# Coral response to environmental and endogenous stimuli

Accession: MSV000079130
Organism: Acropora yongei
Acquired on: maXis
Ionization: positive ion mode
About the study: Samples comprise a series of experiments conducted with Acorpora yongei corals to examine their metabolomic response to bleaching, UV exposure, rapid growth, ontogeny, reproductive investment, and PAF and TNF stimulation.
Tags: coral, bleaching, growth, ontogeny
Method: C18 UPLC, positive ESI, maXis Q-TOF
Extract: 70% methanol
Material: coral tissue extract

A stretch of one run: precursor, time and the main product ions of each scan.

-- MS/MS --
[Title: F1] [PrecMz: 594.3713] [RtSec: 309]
|| m/z || RA ||
|| 104.110 || 141 ||
|| 105.067 || 165 ||
|| 112.048 || 91 ||
|| 123.085 || 119 ||
|| 132.102 || 121 ||
|| 205.154 || 138 ||
|| 234.129 || 143 ||
|| 289.218 || 133 ||
|| 337.284 || 106 ||
|| 347.889 || 116 ||
|| 369.059 || 175 ||
|| 372.044 || 128 ||
|| 388.239 || 99 ||
|| 393.803 || 126 ||
|| 399.233 || 156 ||
|| 402.204 || 104 ||
|| 404.851 || 141 ||
|| 410.396 || 143 ||
|| 418.389 || 91 ||
|| 424.870 || 121 ||
|| 431.955 || 84 ||
|| 451.119 || 123 ||
|| 453.799 || 123 ||
|| 465.786 || 126 ||
|| 472.346 || 146 ||
|| 472.511 || 136 ||
|| 474.767 || 133 ||
|| 485.074 || 114 ||
|| 507.313 || 131 ||
|| 520.891 || 133 ||
|| 537.062 || 136 ||
|| 551.240 || 89 ||
|| 567.236 || 131 ||
|| 576.353 || 106 ||
|| 592.350 || 99 ||
|| 594.366 || 1000 ||

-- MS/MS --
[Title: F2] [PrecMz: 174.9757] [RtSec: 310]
|| m/z || RA ||
|| 97.956 || 166 ||
|| 106.961 || 239 ||
|| 114.951 || 178 ||
|| 115.013 || 153 ||
|| 115.969 || 181 ||
|| 119.073 || 129 ||
|| 120.951 || 193 ||
|| 121.970 || 120 ||
|| 122.950 || 546 ||
|| 124.931 || 80 ||
|| 125.965 || 107 ||
|| 133.978 || 221 ||
|| 135.102 || 187 ||
|| 138.955 || 607 ||
|| 139.950 || 129 ||
|| 140.959 || 1000 ||
|| 143.039 || 83 ||
|| 143.949 || 135 ||
|| 143.985 || 203 ||
|| 145.948 || 184 ||
|| 155.969 || 215 ||
|| 156.964 || 497 ||
|| 157.962 || 129 ||
|| 158.969 || 782 ||
|| 160.914 || 49 ||
|| 161.121 || 68 ||
|| 163.971 || 215 ||
|| 171.984 || 255 ||
|| 172.047 || 71 ||
|| 174.974 || 708 ||

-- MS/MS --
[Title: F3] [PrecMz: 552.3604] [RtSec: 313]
|| m/z || RA ||
|| 104.108 || 750 ||
|| 105.109 || 84 ||
|| 132.101 || 251 ||
|| 132.123 || 87 ||
|| 134.102 || 82 ||
|| 178.111 || 76 ||
|| 181.106 || 94 ||
|| 184.073 || 354 ||
|| 228.069 || 114 ||
|| 302.859 || 84 ||
|| 305.198 || 69 ||
|| 305.226 || 82 ||
|| 306.156 || 78 ||
|| 308.161 || 89 ||
|| 343.847 || 75 ||
|| 361.212 || 115 ||
|| 367.024 || 84 ||
|| 383.115 || 74 ||
|| 393.483 || 81 ||
|| 398.962 || 117 ||
|| 401.865 || 81 ||
|| 410.831 || 85 ||
|| 426.837 || 94 ||
|| 444.839 || 71 ||
|| 456.946 || 71 ||
|| 466.310 || 78 ||
|| 472.138 || 79 ||
|| 486.288 || 76 ||
|| 488.793 || 71 ||
|| 510.968 || 75 ||
|| 525.844 || 76 ||
|| 534.344 || 550 ||
|| 535.344 || 456 ||
|| 550.262 || 89 ||
|| 550.323 || 196 ||
|| 552.357 || 1000 ||

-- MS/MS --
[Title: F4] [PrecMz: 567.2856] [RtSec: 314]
|| m/z || RA ||
|| 107.984 || 76 ||
|| 117.060 || 84 ||
|| 128.042 || 100 ||
|| 156.036 || 75 ||
|| 167.035 || 85 ||
|| 173.051 || 67 ||
|| 202.053 || 126 ||
|| 205.088 || 70 ||
|| 225.082 || 106 ||
|| 261.085 || 81 ||
|| 279.118 || 94 ||
|| 331.091 || 69 ||
|| 331.157 || 75 ||
|| 345.980 || 91 ||
|| 359.136 || 76 ||
|| 376.135 || 82 ||
|| 389.145 || 90 ||
|| 402.983 || 81 ||
|| 411.171 || 91 ||
|| 413.206 || 78 ||
|| 413.882 || 69 ||
|| 415.168 || 78 ||
|| 431.368 || 115 ||
|| 436.749 || 82 ||
|| 439.161 || 78 ||
|| 441.172 || 1000 ||
|| 442.177 || 238 ||
|| 461.770 || 79 ||
|| 465.923 || 70 ||
|| 479.279 || 78 ||
|| 510.172 || 75 ||
|| 522.288 || 72 ||
|| 524.809 || 85 ||
|| 549.258 || 124 ||
|| 550.297 || 93 ||
|| 567.279 || 251 ||

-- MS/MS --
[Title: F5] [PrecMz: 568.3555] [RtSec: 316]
|| m/z || RA ||
|| 97.031 || 136 ||
|| 104.105 || 270 ||
|| 129.053 || 111 ||
|| 185.043 || 115 ||
|| 187.019 || 117 ||
|| 211.071 || 117 ||
|| 226.886 || 161 ||
|| 275.079 || 150 ||
|| 292.929 || 108 ||
|| 294.912 || 124 ||
|| 329.883 || 106 ||
|| 331.097 || 217 ||
|| 332.104 || 226 ||
|| 333.166 || 124 ||
|| 338.887 || 115 ||
|| 358.114 || 108 ||
|| 360.142 || 129 ||
|| 383.107 || 157 ||
|| 389.143 || 120 ||
|| 412.236 || 111 ||
|| 413.243 || 111 ||
|| 415.244 || 111 ||
|| 441.175 || 336 ||
|| 442.247 || 1000 ||
|| 443.247 || 290 ||
|| 443.819 || 120 ||
|| 444.260 || 251 ||
|| 453.405 || 108 ||
|| 454.308 || 131 ||
|| 465.150 || 127 ||
|| 472.809 || 115 ||
|| 472.965 || 152 ||
|| 482.284 || 136 ||
|| 491.361 || 154 ||
|| 522.777 || 127 ||
|| 566.276 || 131 ||

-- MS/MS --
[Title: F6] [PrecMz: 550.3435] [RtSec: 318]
|| m/z || RA ||
|| 95.010 || 106 ||
|| 104.108 || 793 ||
|| 132.102 || 439 ||
|| 159.046 || 112 ||
|| 178.108 || 72 ||
|| 184.072 || 99 ||
|| 213.129 || 72 ||
|| 280.909 || 108 ||
|| 305.212 || 99 ||
|| 322.958 || 85 ||
|| 333.167 || 89 ||
|| 339.206 || 87 ||
|| 361.199 || 137 ||
|| 371.169 || 108 ||
|| 387.204 || 112 ||
|| 416.778 || 126 ||
|| 422.764 || 114 ||
|| 433.060 || 104 ||
|| 433.810 || 91 ||
|| 434.847 || 97 ||
|| 442.831 || 77 ||
|| 456.333 || 81 ||
|| 459.912 || 81 ||
|| 463.816 || 68 ||
|| 468.858 || 68 ||
|| 478.282 || 81 ||
|| 482.181 || 99 ||
|| 494.795 || 104 ||
|| 496.825 || 70 ||
|| 503.282 || 66 ||
|| 504.775 || 75 ||
|| 522.086 || 81 ||
|| 534.353 || 72 ||
|| 535.085 || 85 ||
|| 545.939 || 87 ||
|| 550.336 || 1000 ||

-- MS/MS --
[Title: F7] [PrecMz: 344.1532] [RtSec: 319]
|| m/z || RA ||
|| 110.035 || 133 ||
|| 115.025 || 144 ||
|| 121.102 || 155 ||
|| 131.004 || 252 ||
|| 133.102 || 144 ||
|| 135.116 || 189 ||
|| 152.035 || 173 ||
|| 155.021 || 148 ||
|| 156.040 || 434 ||
|| 159.001 || 142 ||
|| 161.030 || 160 ||
|| 165.073 || 135 ||
|| 176.032 || 144 ||
|| 178.013 || 155 ||
|| 182.094 || 259 ||
|| 183.042 || 153 ||
|| 191.023 || 184 ||
|| 200.103 || 139 ||
|| 203.023 || 249 ||
|| 218.108 || 144 ||
|| 219.018 || 234 ||
|| 219.045 || 294 ||
|| 228.056 || 357 ||
|| 237.062 || 249 ||
|| 247.074 || 162 ||
|| 263.121 || 1000 ||
|| 272.129 || 171 ||
|| 275.878 || 171 ||
|| 289.148 || 207 ||
|| 293.055 || 240 ||
|| 307.151 || 142 ||
|| 308.905 || 157 ||
|| 311.063 || 389 ||
|| 312.071 || 153 ||
|| 335.136 || 155 ||
|| 344.151 || 422 ||

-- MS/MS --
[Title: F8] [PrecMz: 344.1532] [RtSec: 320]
|| m/z || RA ||
|| 107.088 || 490 ||
|| 121.103 || 228 ||
|| 131.003 || 331 ||
|| 135.114 || 319 ||
|| 147.028 || 322 ||
|| 156.032 || 1000 ||
|| 157.037 || 228 ||
|| 158.997 || 325 ||
|| 172.000 || 217 ||
|| 177.008 || 405 ||
|| 182.095 || 382 ||
|| 191.024 || 265 ||
|| 191.099 || 709 ||
|| 200.041 || 197 ||
|| 201.041 || 211 ||
|| 203.103 || 205 ||
|| 217.041 || 299 ||
|| 219.018 || 265 ||
|| 219.050 || 504 ||
|| 228.054 || 433 ||
|| 233.033 || 311 ||
|| 237.061 || 273 ||
|| 254.128 || 259 ||
|| 263.121 || 615 ||
|| 269.029 || 205 ||
|| 270.883 || 219 ||
|| 289.150 || 197 ||
|| 293.057 || 767 ||
|| 307.159 || 305 ||
|| 311.066 || 487 ||
|| 312.071 || 239 ||
|| 313.072 || 199 ||
|| 318.872 || 228 ||
|| 324.917 || 208 ||
|| 335.146 || 205 ||
|| 344.154 || 447 ||

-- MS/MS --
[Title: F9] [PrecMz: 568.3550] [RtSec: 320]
|| m/z || RA ||
|| 104.107 || 186 ||
|| 132.104 || 64 ||
|| 361.209 || 52 ||
|| 424.232 || 37 ||
|| 442.244 || 1000 ||
|| 443.247 || 234 ||
|| 444.257 || 32 ||

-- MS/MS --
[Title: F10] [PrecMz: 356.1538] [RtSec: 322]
|| m/z || RA ||
|| 131.001 || 151 ||
|| 131.084 || 105 ||
|| 147.032 || 240 ||
|| 149.015 || 118 ||
|| 151.116 || 98 ||
|| 156.035 || 696 ||
|| 158.999 || 237 ||
|| 171.000 || 106 ||
|| 173.009 || 100 ||
|| 174.052 || 128 ||
|| 176.035 || 160 ||
|| 177.007 || 117 ||
|| 178.013 || 101 ||
|| 179.044 || 100 ||
|| 179.084 || 150 ||
|| 182.034 || 221 ||
|| 183.042 || 113 ||
|| 189.007 || 169 ||
|| 191.039 || 151 ||
|| 194.097 || 357 ||
|| 201.002 || 105 ||
|| 227.022 || 145 ||
|| 228.056 || 299 ||
|| 233.035 || 117 ||
|| 261.028 || 139 ||
|| 275.122 || 1000 ||
|| 276.129 || 169 ||
|| 279.035 || 123 ||
|| 293.056 || 265 ||
|| 311.066 || 313 ||
|| 312.067 || 162 ||
|| 312.920 || 127 ||
|| 313.150 || 294 ||
|| 321.049 || 112 ||
|| 331.152 || 118 ||
|| 354.336 || 104 ||

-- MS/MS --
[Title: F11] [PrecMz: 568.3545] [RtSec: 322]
|| m/z || RA ||
|| 124.114 || 108 ||
|| 131.084 || 82 ||
|| 132.100 || 79 ||
|| 157.105 || 85 ||
|| 158.966 || 99 ||
|| 176.094 || 169 ||
|| 191.110 || 79 ||
|| 207.105 || 84 ||
|| 266.187 || 113 ||
|| 306.157 || 234 ||
|| 328.385 || 96 ||
|| 361.215 || 173 ||
|| 362.220 || 97 ||
|| 365.169 || 80 ||
|| 380.055 || 115 ||
|| 403.842 || 104 ||
|| 405.115 || 96 ||
|| 413.230 || 85 ||
|| 416.839 || 106 ||
|| 420.789 || 97 ||
|| 430.231 || 103 ||
|| 432.993 || 123 ||
|| 436.495 || 87 ||
|| 436.886 || 89 ||
|| 437.831 || 85 ||
|| 442.243 || 1000 ||
|| 443.244 || 226 ||
|| 443.320 || 87 ||
|| 444.254 || 135 ||
|| 444.914 || 94 ||
|| 507.833 || 135 ||
|| 512.796 || 104 ||
|| 521.508 || 79 ||
|| 535.867 || 109 ||
|| 550.332 || 104 ||
|| 551.346 || 85 ||

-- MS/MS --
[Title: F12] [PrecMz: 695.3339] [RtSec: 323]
|| m/z || RA ||
|| 135.005 || 73 ||
|| 226.083 || 107 ||
|| 229.170 || 71 ||
|| 233.128 || 99 ||
|| 259.194 || 73 ||
|| 262.086 || 65 ||
|| 319.019 || 84 ||
|| 332.731 || 48 ||
|| 339.294 || 50 ||
|| 356.141 || 69 ||
|| 374.932 || 71 ||
|| 385.276 || 109 ||
|| 410.222 || 84 ||
|| 421.145 || 84 ||
|| 452.901 || 95 ||
|| 457.789 || 65 ||
|| 505.866 || 113 ||
|| 518.169 || 53 ||
|| 533.276 || 97 ||
|| 534.275 || 44 ||
|| 536.794 || 97 ||
|| 540.031 || 115 ||
|| 572.743 || 82 ||
|| 575.761 || 69 ||
|| 583.759 || 90 ||
|| 601.349 || 44 ||
|| 605.744 || 84 ||
|| 658.706 || 71 ||
|| 680.348 || 50 ||
|| 681.371 || 71 ||
|| 681.704 || 90 ||
|| 684.632 || 55 ||
|| 684.804 || 50 ||
|| 688.742 || 61 ||
|| 689.149 || 52 ||
|| 695.324 || 1000 ||

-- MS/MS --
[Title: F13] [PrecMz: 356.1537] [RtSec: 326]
|| m/z || RA ||
|| 91.053 || 168 ||
|| 131.003 || 228 ||
|| 133.099 || 170 ||
|| 147.031 || 305 ||
|| 148.038 || 141 ||
|| 156.037 || 691 ||
|| 161.130 || 226 ||
|| 182.034 || 146 ||
|| 188.060 || 170 ||
|| 194.094 || 1000 ||
|| 195.101 || 223 ||
|| 200.042 || 181 ||
|| 201.006 || 175 ||
|| 203.024 || 301 ||
|| 203.099 || 471 ||
|| 217.037 || 272 ||
|| 219.020 || 319 ||
|| 221.034 || 166 ||
|| 227.033 || 151 ||
|| 228.054 || 445 ||
|| 232.848 || 146 ||
|| 234.043 || 192 ||
|| 257.111 || 252 ||
|| 263.027 || 141 ||
|| 273.055 || 142 ||
|| 275.044 || 184 ||
|| 275.123 || 898 ||
|| 276.126 || 325 ||
|| 277.120 || 195 ||
|| 293.057 || 611 ||
|| 294.057 || 175 ||
|| 311.065 || 332 ||
|| 313.148 || 221 ||
|| 314.143 || 162 ||
|| 331.163 || 290 ||
|| 356.151 || 418 ||

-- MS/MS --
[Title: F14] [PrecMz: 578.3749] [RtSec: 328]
|| m/z || RA ||
|| 49.034 || 73 ||
|| 104.107 || 666 ||
|| 105.074 || 67 ||
|| 123.085 || 59 ||
|| 128.985 || 60 ||
|| 132.101 || 362 ||
|| 133.111 || 74 ||
|| 140.150 || 79 ||
|| 147.116 || 60 ||
|| 159.117 || 68 ||
|| 176.090 || 66 ||
|| 184.072 || 126 ||
|| 204.146 || 81 ||
|| 252.997 || 68 ||
|| 256.070 || 66 ||
|| 265.042 || 74 ||
|| 295.151 || 62 ||
|| 326.239 || 81 ||
|| 335.955 || 67 ||
|| 356.148 || 71 ||
|| 387.217 || 68 ||
|| 405.115 || 71 ||
|| 405.881 || 76 ||
|| 408.342 || 62 ||
|| 447.799 || 73 ||
|| 506.175 || 88 ||
|| 514.777 || 91 ||
|| 538.349 || 62 ||
|| 559.235 || 60 ||
|| 560.362 || 695 ||
|| 560.433 || 71 ||
|| 561.362 || 218 ||
|| 562.366 || 105 ||
|| 563.800 || 89 ||
|| 576.351 || 273 ||
|| 578.370 || 1000 ||

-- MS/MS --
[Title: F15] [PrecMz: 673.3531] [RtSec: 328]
|| m/z || RA ||
|| 105.070 || 734 ||
|| 107.085 || 343 ||
|| 117.070 || 256 ||
|| 121.102 || 271 ||
|| 131.085 || 488 ||
|| 133.106 || 191 ||
|| 135.081 || 285 ||
|| 145.049 || 546 ||
|| 147.114 || 210 ||
|| 148.118 || 237 ||
|| 149.097 || 454 ||
|| 149.132 || 246 ||
|| 161.136 || 242 ||
|| 163.062 || 577 ||
|| 163.148 || 357 ||
|| 170.101 || 261 ||
|| 171.118 || 425 ||
|| 173.134 || 510 ||
|| 175.148 || 416 ||
|| 185.132 || 300 ||
|| 187.149 || 355 ||
|| 189.131 || 271 ||
|| 215.180 || 884 ||
|| 216.181 || 244 ||
|| 217.162 || 249 ||
|| 229.158 || 227 ||
|| 229.197 || 507 ||
|| 230.195 || 314 ||
|| 239.176 || 203 ||
|| 241.195 || 476 ||
|| 257.192 || 520 ||
|| 259.205 || 674 ||
|| 277.218 || 200 ||
|| 333.247 || 341 ||
|| 349.238 || 541 ||
|| 351.254 || 1000 ||

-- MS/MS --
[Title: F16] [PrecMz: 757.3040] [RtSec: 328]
|| m/z || RA ||
|| 202.073 || 129 ||
|| 219.015 || 118 ||
|| 279.034 || 116 ||
|| 293.058 || 167 ||
|| 307.033 || 113 ||
|| 309.050 || 116 ||
|| 311.060 || 135 ||
|| 315.156 || 151 ||
|| 321.049 || 735 ||
|| 322.058 || 231 ||
|| 327.052 || 111 ||
|| 329.078 || 124 ||
|| 336.061 || 116 ||
|| 339.059 || 184 ||
|| 357.671 || 135 ||
|| 363.062 || 189 ||
|| 371.203 || 160 ||
|| 418.879 || 120 ||
|| 437.098 || 189 ||
|| 455.109 || 1000 ||
|| 456.115 || 227 ||
|| 457.119 || 131 ||
|| 473.111 || 144 ||
|| 473.123 || 147 ||
|| 534.289 || 122 ||
|| 535.284 || 124 ||
|| 551.253 || 131 ||
|| 605.739 || 124 ||
|| 621.009 || 131 ||
|| 635.720 || 109 ||
|| 657.289 || 131 ||
|| 695.312 || 158 ||
|| 711.293 || 158 ||
|| 712.307 || 191 ||
|| 713.309 || 244 ||
|| 714.303 || 140 ||

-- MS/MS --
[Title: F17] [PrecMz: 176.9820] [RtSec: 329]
|| m/z || RA ||
|| 101.951 || 85 ||
|| 109.939 || 121 ||
|| 120.956 || 95 ||
|| 121.062 || 53 ||
|| 122.948 || 483 ||
|| 123.954 || 105 ||
|| 135.969 || 99 ||
|| 138.950 || 291 ||
|| 140.959 || 1000 ||
|| 141.958 || 97 ||
|| 144.980 || 117 ||
|| 150.953 || 135 ||
|| 152.947 || 117 ||
|| 153.953 || 105 ||
|| 154.964 || 55 ||
|| 156.970 || 180 ||
|| 157.959 || 99 ||
|| 158.970 || 418 ||
|| 158.996 || 85 ||
|| 160.917 || 103 ||
|| 161.207 || 101 ||
|| 163.983 || 48 ||
|| 168.959 || 83 ||
|| 170.962 || 97 ||
|| 173.001 || 113 ||
|| 174.979 || 305 ||
|| 176.981 || 515 ||

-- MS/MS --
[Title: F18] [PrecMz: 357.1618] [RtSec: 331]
|| m/z || RA ||
|| 91.052 || 121 ||
|| 103.038 || 114 ||
|| 105.072 || 86 ||
|| 131.002 || 131 ||
|| 147.029 || 140 ||
|| 149.016 || 126 ||
|| 156.038 || 193 ||
|| 158.997 || 154 ||
|| 161.131 || 102 ||
|| 165.037 || 93 ||
|| 170.996 || 125 ||
|| 176.040 || 94 ||
|| 177.008 || 121 ||
|| 183.044 || 135 ||
|| 185.014 || 104 ||
|| 185.135 || 98 ||
|| 191.036 || 119 ||
|| 195.105 || 473 ||
|| 199.024 || 96 ||
|| 203.022 || 93 ||
|| 204.112 || 207 ||
|| 215.020 || 110 ||
|| 217.040 || 111 ||
|| 219.018 || 172 ||
|| 219.054 || 218 ||
|| 228.060 || 352 ||
|| 233.035 || 156 ||
|| 237.031 || 100 ||
|| 237.064 || 195 ||
|| 276.131 || 1000 ||
|| 293.055 || 488 ||
|| 294.060 || 116 ||
|| 311.065 || 305 ||
|| 315.164 || 274 ||
|| 355.183 || 91 ||
|| 357.160 || 312 ||

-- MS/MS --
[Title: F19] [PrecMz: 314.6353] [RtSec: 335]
|| m/z || RA ||
|| 109.066 || 139 ||
|| 118.917 || 158 ||
|| 123.081 || 270 ||
|| 136.932 || 1000 ||
|| 154.942 || 801 ||
|| 160.889 || 137 ||
|| 172.950 || 300 ||
|| 174.945 || 167 ||
|| 175.125 || 150 ||
|| 179.143 || 490 ||
|| 190.965 || 154 ||
|| 192.957 || 681 ||
|| 195.985 || 135 ||
|| 210.969 || 360 ||
|| 213.007 || 137 ||
|| 215.079 || 154 ||
|| 216.983 || 308 ||
|| 221.125 || 135 ||
|| 224.080 || 141 ||
|| 228.978 || 567 ||
|| 233.082 || 266 ||
|| 246.908 || 143 ||
|| 246.991 || 283 ||
|| 247.206 || 351 ||
|| 252.108 || 441 ||
|| 261.097 || 285 ||
|| 261.116 || 657 ||
|| 262.114 || 236 ||
|| 271.116 || 514 ||
|| 276.909 || 195 ||
|| 278.897 || 139 ||
|| 280.122 || 240 ||
|| 289.124 || 379 ||
|| 293.214 || 146 ||
|| 303.271 || 375 ||
|| 309.131 || 214 ||

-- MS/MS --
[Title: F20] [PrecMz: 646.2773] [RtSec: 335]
|| m/z || RA ||
|| 207.997 || 153 ||
|| 229.155 || 140 ||
|| 237.045 || 99 ||
|| 387.211 || 99 ||
|| 388.854 || 127 ||
|| 391.248 || 158 ||
|| 400.697 || 137 ||
|| 405.231 || 94 ||
|| 419.170 || 125 ||
|| 423.242 || 135 ||
|| 423.312 || 201 ||
|| 478.812 || 112 ||
|| 482.079 || 99 ||
|| 500.963 || 132 ||
|| 508.223 || 104 ||
|| 513.251 || 117 ||
|| 513.806 || 94 ||
|| 514.325 || 173 ||
|| 523.220 || 407 ||
|| 524.772 || 94 ||
|| 540.192 || 130 ||
|| 541.104 || 94 ||
|| 541.225 || 1000 ||
|| 541.308 || 204 ||
|| 542.225 || 127 ||
|| 543.222 || 94 ||
|| 544.563 || 104 ||
|| 545.153 || 132 ||
|| 548.234 || 99 ||
|| 558.199 || 112 ||
|| 559.245 || 117 ||
|| 560.219 || 115 ||
|| 569.717 || 120 ||
|| 585.221 || 130 ||
|| 600.880 || 112 ||
|| 612.832 || 142 ||

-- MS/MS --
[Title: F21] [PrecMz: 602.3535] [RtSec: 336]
|| m/z || RA ||
|| 104.108 || 213 ||
|| 125.000 || 118 ||
|| 173.132 || 125 ||
|| 183.021 || 140 ||
|| 184.074 || 1000 ||
|| 184.105 || 103 ||
|| 185.081 || 112 ||
|| 225.165 || 97 ||
|| 258.112 || 138 ||
|| 299.111 || 97 ||
|| 311.787 || 110 ||
|| 312.120 || 97 ||
|| 315.168 || 172 ||
|| 321.044 || 110 ||
|| 327.142 || 142 ||
|| 334.111 || 92 ||
|| 340.155 || 105 ||
|| 347.146 || 140 ||
|| 391.035 || 114 ||
|| 394.198 || 129 ||
|| 395.206 || 288 ||
|| 401.139 || 135 ||
|| 413.133 || 99 ||
|| 417.270 || 105 ||
|| 420.336 || 187 ||
|| 422.813 || 108 ||
|| 435.156 || 144 ||
|| 435.274 || 131 ||
|| 454.791 || 129 ||
|| 455.300 || 183 ||
|| 554.253 || 95 ||
|| 554.289 || 101 ||
|| 568.330 || 125 ||
|| 582.413 || 230 ||
|| 588.350 || 120 ||
|| 599.305 || 97 ||

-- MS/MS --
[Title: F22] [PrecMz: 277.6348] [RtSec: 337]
|| m/z || RA ||
|| 98.985 || 399 ||
|| 104.107 || 643 ||
|| 112.991 || 631 ||
|| 135.060 || 286 ||
|| 135.118 || 375 ||
|| 140.171 || 339 ||
|| 162.948 || 322 ||
|| 166.069 || 292 ||
|| 184.079 || 1000 ||
|| 185.082 || 369 ||
|| 186.081 || 435 ||
|| 187.910 || 286 ||
|| 192.905 || 428 ||
|| 194.942 || 303 ||
|| 195.026 || 298 ||
|| 198.908 || 423 ||
|| 200.945 || 339 ||
|| 206.973 || 375 ||
|| 224.911 || 292 ||
|| 226.017 || 292 ||
|| 228.089 || 369 ||
|| 230.922 || 393 ||
|| 232.927 || 315 ||
|| 236.923 || 536 ||
|| 237.944 || 494 ||
|| 239.087 || 363 ||
|| 239.934 || 363 ||
|| 240.104 || 351 ||
|| 240.909 || 315 ||
|| 242.949 || 339 ||
|| 244.939 || 357 ||
|| 245.032 || 298 ||
|| 247.124 || 327 ||
|| 255.052 || 351 ||
|| 256.933 || 315 ||
|| 258.034 || 339 ||

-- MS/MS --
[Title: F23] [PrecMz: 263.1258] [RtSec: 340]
|| m/z || RA ||
|| 97.028 || 179 ||
|| 98.975 || 301 ||
|| 100.975 || 188 ||
|| 105.021 || 223 ||
|| 114.022 || 202 ||
|| 118.029 || 225 ||
|| 119.021 || 197 ||
|| 123.019 || 188 ||
|| 124.025 || 188 ||
|| 131.001 || 1000 ||
|| 132.959 || 176 ||
|| 140.987 || 179 ||
|| 144.983 || 165 ||
|| 147.031 || 182 ||
|| 149.015 || 410 ||
|| 152.949 || 188 ||
|| 154.084 || 214 ||
|| 156.035 || 208 ||
|| 157.045 || 173 ||
|| 158.998 || 243 ||
|| 165.132 || 176 ||
|| 175.043 || 185 ||
|| 179.156 || 231 ||
|| 181.986 || 217 ||
|| 204.917 || 165 ||
|| 209.027 || 191 ||
|| 211.957 || 194 ||
|| 219.024 || 263 ||
|| 221.034 || 168 ||
|| 227.020 || 249 ||
|| 233.028 || 182 ||
|| 244.911 || 168 ||
|| 246.949 || 168 ||
|| 248.942 || 191 ||
|| 252.038 || 185 ||
|| 258.976 || 165 ||

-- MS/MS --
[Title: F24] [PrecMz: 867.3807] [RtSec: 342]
|| m/z || RA ||
|| 107.968 || 32 ||
|| 405.143 || 36 ||
|| 410.218 || 35 ||
|| 437.188 || 52 ||
|| 453.168 || 1000 ||
|| 454.172 || 277 ||
|| 455.167 || 120 ||
|| 456.180 || 39 ||
|| 666.204 || 33 ||
|| 687.223 || 40 ||
|| 753.083 || 36 ||
|| 768.634 || 49 ||

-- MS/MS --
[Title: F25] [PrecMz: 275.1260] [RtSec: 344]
|| m/z || RA ||
|| 98.973 || 198 ||
|| 101.007 || 224 ||
|| 105.071 || 310 ||
|| 112.040 || 189 ||
|| 114.029 || 171 ||
|| 118.022 || 171 ||
|| 122.098 || 207 ||
|| 127.035 || 230 ||
|| 128.022 || 203 ||
|| 131.004 || 1000 ||
|| 134.947 || 189 ||
|| 138.026 || 195 ||
|| 141.072 || 177 ||
|| 147.030 || 360 ||
|| 149.013 || 428 ||
|| 152.989 || 410 ||
|| 155.004 || 203 ||
|| 156.037 || 664 ||
|| 157.042 || 212 ||
|| 158.999 || 221 ||
|| 165.043 || 186 ||
|| 188.918 || 192 ||
|| 190.121 || 212 ||
|| 191.018 || 330 ||
|| 202.951 || 177 ||
|| 204.932 || 183 ||
|| 209.052 || 174 ||
|| 219.020 || 174 ||
|| 226.940 || 221 ||
|| 235.926 || 177 ||
|| 237.085 || 177 ||
|| 245.033 || 174 ||
|| 245.895 || 183 ||
|| 248.939 || 180 ||
|| 252.932 || 189 ||
|| 271.923 || 195 ||

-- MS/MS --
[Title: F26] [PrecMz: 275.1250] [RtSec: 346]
|| m/z || RA ||
|| 95.084 || 203 ||
|| 98.974 || 220 ||
|| 107.084 || 110 ||
|| 109.029 || 112 ||
|| 119.021 || 151 ||
|| 121.110 || 110 ||
|| 123.116 || 112 ||
|| 124.027 || 110 ||
|| 124.992 || 197 ||
|| 125.058 || 129 ||
|| 131.001 || 1000 ||
|| 131.028 || 117 ||
|| 131.107 || 125 ||
|| 140.983 || 185 ||
|| 149.012 || 378 ||
|| 157.035 || 141 ||
|| 157.080 || 108 ||
|| 158.037 || 112 ||
|| 158.997 || 212 ||
|| 175.054 || 137 ||
|| 177.915 || 127 ||
|| 182.126 || 142 ||
|| 185.092 || 142 ||
|| 189.028 || 132 ||
|| 194.095 || 117 ||
|| 203.024 || 151 ||
|| 221.038 || 115 ||
|| 224.920 || 127 ||
|| 227.021 || 151 ||
|| 230.926 || 125 ||
|| 231.926 || 132 ||
|| 232.939 || 132 ||
|| 233.032 || 110 ||
|| 235.130 || 136 ||
|| 251.045 || 161 ||
|| 262.933 || 110 ||

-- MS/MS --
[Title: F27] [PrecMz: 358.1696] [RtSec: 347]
|| m/z || RA ||
|| 109.101 || 133 ||
|| 129.067 || 101 ||
|| 131.001 || 153 ||
|| 133.100 || 98 ||
|| 147.030 || 183 ||
|| 156.037 || 371 ||
|| 156.063 || 123 ||
|| 158.998 || 240 ||
|| 165.044 || 113 ||
|| 180.089 || 105 ||
|| 182.028 || 123 ||
|| 183.001 || 103 ||
|| 191.037 || 194 ||
|| 195.021 || 107 ||
|| 196.110 || 510 ||
|| 201.008 || 121 ||
|| 204.027 || 129 ||
|| 205.115 || 172 ||
|| 219.034 || 107 ||
|| 219.056 || 195 ||
|| 221.037 || 105 ||
|| 224.080 || 98 ||
|| 228.056 || 247 ||
|| 233.032 || 101 ||
|| 236.060 || 103 ||
|| 266.087 || 98 ||
|| 268.133 || 98 ||
|| 273.886 || 107 ||
|| 275.048 || 107 ||
|| 275.118 || 113 ||
|| 277.139 || 1000 ||
|| 278.142 || 136 ||
|| 293.057 || 620 ||
|| 298.893 || 100 ||
|| 311.064 || 347 ||
|| 317.176 || 107 ||

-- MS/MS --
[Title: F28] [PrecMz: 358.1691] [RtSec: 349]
|| m/z || RA ||
|| 98.973 || 323 ||
|| 112.996 || 374 ||
|| 121.104 || 335 ||
|| 137.057 || 348 ||
|| 156.039 || 426 ||
|| 158.961 || 380 ||
|| 163.141 || 387 ||
|| 191.036 || 716 ||
|| 197.116 || 535 ||
|| 205.120 || 432 ||
|| 207.017 || 355 ||
|| 211.971 || 490 ||
|| 219.044 || 361 ||
|| 221.040 || 432 ||
|| 225.076 || 387 ||
|| 226.910 || 329 ||
|| 228.054 || 361 ||
|| 229.059 || 329 ||
|| 241.089 || 400 ||
|| 253.884 || 587 ||
|| 265.110 || 380 ||
|| 267.087 || 380 ||
|| 270.926 || 439 ||
|| 275.129 || 400 ||
|| 277.135 || 581 ||
|| 293.055 || 1000 ||
|| 293.134 || 445 ||
|| 294.058 || 361 ||
|| 295.100 || 380 ||
|| 311.066 || 619 ||
|| 311.190 || 329 ||
|| 312.385 || 503 ||
|| 318.837 || 380 ||
|| 333.908 || 355 ||
|| 338.883 || 606 ||
|| 350.921 || 419 ||

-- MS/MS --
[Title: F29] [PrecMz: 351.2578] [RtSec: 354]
|| m/z || RA ||
|| 91.055 || 319 ||
|| 93.069 || 233 ||
|| 95.086 || 496 ||
|| 105.070 || 532 ||
|| 107.085 || 393 ||
|| 117.070 || 372 ||
|| 119.086 || 587 ||
|| 121.065 || 192 ||
|| 122.107 || 175 ||
|| 129.071 || 345 ||
|| 131.086 || 734 ||
|| 132.091 || 216 ||
|| 133.101 || 669 ||
|| 134.105 || 209 ||
|| 135.118 || 480 ||
|| 143.088 || 324 ||
|| 145.103 || 456 ||
|| 146.106 || 173 ||
|| 147.119 || 583 ||
|| 149.133 || 285 ||
|| 159.118 || 547 ||
|| 161.133 || 1000 ||
|| 163.148 || 432 ||
|| 171.118 || 573 ||
|| 173.133 || 384 ||
|| 175.149 || 602 ||
|| 177.169 || 221 ||
|| 185.137 || 245 ||
|| 241.197 || 297 ||
|| 242.205 || 182 ||
|| 259.207 || 365 ||
|| 268.879 || 189 ||
|| 276.890 || 197 ||
|| 282.907 || 177 ||
|| 294.905 || 213 ||
|| 310.983 || 175 ||

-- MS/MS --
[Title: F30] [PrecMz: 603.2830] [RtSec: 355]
|| m/z || RA ||
|| 135.005 || 113 ||
|| 150.066 || 101 ||
|| 162.986 || 90 ||
|| 189.135 || 130 ||
|| 201.169 || 134 ||
|| 212.949 || 118 ||
|| 259.079 || 95 ||
|| 262.924 || 109 ||
|| 297.059 || 151 ||
|| 299.077 || 113 ||
|| 313.248 || 99 ||
|| 319.185 || 99 ||
|| 341.196 || 95 ||
|| 350.884 || 101 ||
|| 355.203 || 113 ||
|| 356.851 || 103 ||
|| 372.804 || 101 ||
|| 392.817 || 95 ||
|| 400.841 || 120 ||
|| 403.175 || 97 ||
|| 428.068 || 124 ||
|| 435.217 || 109 ||
|| 479.057 || 164 ||
|| 490.842 || 103 ||
|| 497.194 || 90 ||
|| 506.789 || 130 ||
|| 511.833 || 97 ||
|| 533.494 || 101 ||
|| 535.196 || 92 ||
|| 535.285 || 1000 ||
|| 535.569 || 116 ||
|| 536.294 || 221 ||
|| 557.279 || 174 ||
|| 564.084 || 90 ||
|| 578.798 || 95 ||
|| 586.287 || 103 ||
